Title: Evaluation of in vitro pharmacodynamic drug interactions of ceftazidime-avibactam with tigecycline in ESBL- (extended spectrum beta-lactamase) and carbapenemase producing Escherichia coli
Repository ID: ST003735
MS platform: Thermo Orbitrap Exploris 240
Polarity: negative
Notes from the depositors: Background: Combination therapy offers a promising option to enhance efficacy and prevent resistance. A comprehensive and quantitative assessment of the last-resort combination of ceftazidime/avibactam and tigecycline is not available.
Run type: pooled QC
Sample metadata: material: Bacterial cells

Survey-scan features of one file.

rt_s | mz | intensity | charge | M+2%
829 | 133.0144 | 9.9e5 | - | -
829 | 83.0252 | 4.1e5 | - | -
829 | 208.9348 | 4.9e5 | - | -
830 | 808.6228 | 2.3e5 | 3 | -
830 | 220.9712 | 9.3e4 | - | -
831 | 155.0019 | 6.9e5 | - | -
831 | 429.0883 | 5.5e5 | - | -
832 | 340.1131 | 2.2e5 | 1 | -
832 | 106.0412 | 1.7e5 | - | -
832 | 356.0872 | 9.7e4 | - | -
834 | 133.0144 | 2.0e6 | - | -
834 | 61.0182 | 2.0e6 | - | -
834 | 83.0252 | 4.5e5 | - | -
835 | 155.0019 | 7.2e5 | - | -
835 | 274.1410 | 2.9e5 | 1 | -
836 | 73.0296 | 4.9e5 | - | -
837 | 89.0245 | 4.2e5 | - | -
837 | 149.0093 | 1.7e5 | - | -
838 | 411.1503 | 1.0e6 | 1 | 3
838 | 191.0199 | 9.0e5 | 1 | 2
838 | 489.0933 | 2.1e5 | 1 | -
838 | 263.4755 | 1.7e5 | 2 | -
838 | 97.2931 | 1.1e5 | - | -
839 | 427.1241 | 4.5e5 | 1 | 8
839 | 445.0880 | 4.1e5 | 1 | 42
839 | 779.3423 | 3.3e5 | 1 | 13
839 | 205.0355 | 2.4e5 | 1 | -
839 | 801.3246 | 1.9e5 | 1 | 9
839 | 487.1355 | 1.1e5 | 1 | -
839 | 155.0019 | 6.9e5 | 1 | -
840 | 236.9881 | 2.8e5 | 1 | -
840 | 179.0383 | 1.6e5 | - | -
840 | 78.9591 | 7.9e4 | - | -
841 | 505.9887 | 1.1e6 | 1 | 3
841 | 106.0412 | 4.1e5 | - | -
841 | 65.0146 | 3.3e5 | - | -
841 | 433.1321 | 1.3e5 | - | -
841 | 341.1471 | 1.3e5 | 1 | -
841 | 386.1215 | 9.1e4 | - | -
841 | 426.0228 | 2.3e5 | - | -
841 | 344.1468 | 8.6e4 | - | -
842 | 449.1062 | 1.3e5 | 1 | -
842 | 527.9707 | 1.0e5 | - | -
844 | 236.9530 | 4.5e5 | 1 | 5
844 | 195.9060 | 3.4e5 | - | -
844 | 155.0019 | 7.1e5 | - | -
845 | 61.0182 | 2.0e6 | - | -
845 | 235.9538 | 2.6e5 | - | -
845 | 192.9116 | 1.4e5 | - | -
846 | 208.9348 | 5.7e5 | - | -
846 | 116.9287 | 5.2e5 | - | -
846 | 273.8833 | 8.5e4 | 1 | -
846 | 156.9913 | 3.3e5 | - | -
846 | 106.0412 | 1.7e5 | - | -
847 | 402.0116 | 8.6e5 | 1 | 3
847 | 210.9318 | 2.3e5 | - | -
847 | 423.9936 | 8.4e4 | - | -
848 | 272.8834 | 4.0e5 | - | -
848 | 155.0020 | 7.5e5 | - | -
848 | 286.9122 | 1.9e5 | - | -
848 | 275.0887 | 1.7e5 | - | -
849 | 156.9911 | 3.7e5 | - | -
849 | 313.9312 | 2.8e5 | - | -
849 | 288.9091 | 9.0e4 | - | -
851 | 133.0144 | 2.0e6 | - | -
852 | 604.0701 | 2.2e5 | 1 | -
852 | 146.9662 | 3.9e5 | - | -
853 | 620.0536 | 3.0e5 | 1 | 5
854 | 61.0182 | 2.0e6 | - | -
855 | 160.0826 | 1.0e5 | - | -
856 | 133.0144 | 2.1e6 | - | -
856 | 381.2390 | 2.4e5 | - | -
856 | 180.1218 | 1.7e5 | - | -
856 | 277.1017 | 1.1e5 | - | -
856 | 237.0834 | 1.1e5 | - | -
856 | 136.0996 | 6.8e5 | - | -
856 | 178.1214 | 6.0e5 | - | -
856 | 131.0828 | 2.2e5 | 1 | -
856 | 359.2570 | 1.9e5 | - | -
856 | 162.0982 | 1.9e5 | - | -
856 | 533.3683 | 1.3e5 | - | -
856 | 575.3651 | 1.3e5 | - | -
856 | 395.2337 | 9.9e4 | - | -
856 | 353.2368 | 9.9e4 | - | -
857 | 261.1278 | 3.8e5 | - | -
857 | 539.3884 | 1.8e5 | - | -
857 | 397.2130 | 8.8e4 | - | -
857 | 569.3449 | 8.6e4 | - | -
857 | 375.2188 | 1.2e5 | - | -
858 | 61.0183 | 2.0e6 | - | -
858 | 742.0680 | 5.5e5 | 1 | -
858 | 184.9858 | 4.3e5 | - | -
859 | 119.0172 | 2.4e5 | - | -
859 | 255.1077 | 8.4e4 | - | -
859 | 106.0412 | 1.4e5 | - | -
859 | 179.1207 | 8.0e4 | - | -
860 | 184.9859 | 4.4e5 | 1 | -
861 | 156.9911 | 3.5e5 | - | -
861 | 146.9662 | 5.3e5 | - | -
861 | 264.1023 | 7.6e4 | - | -
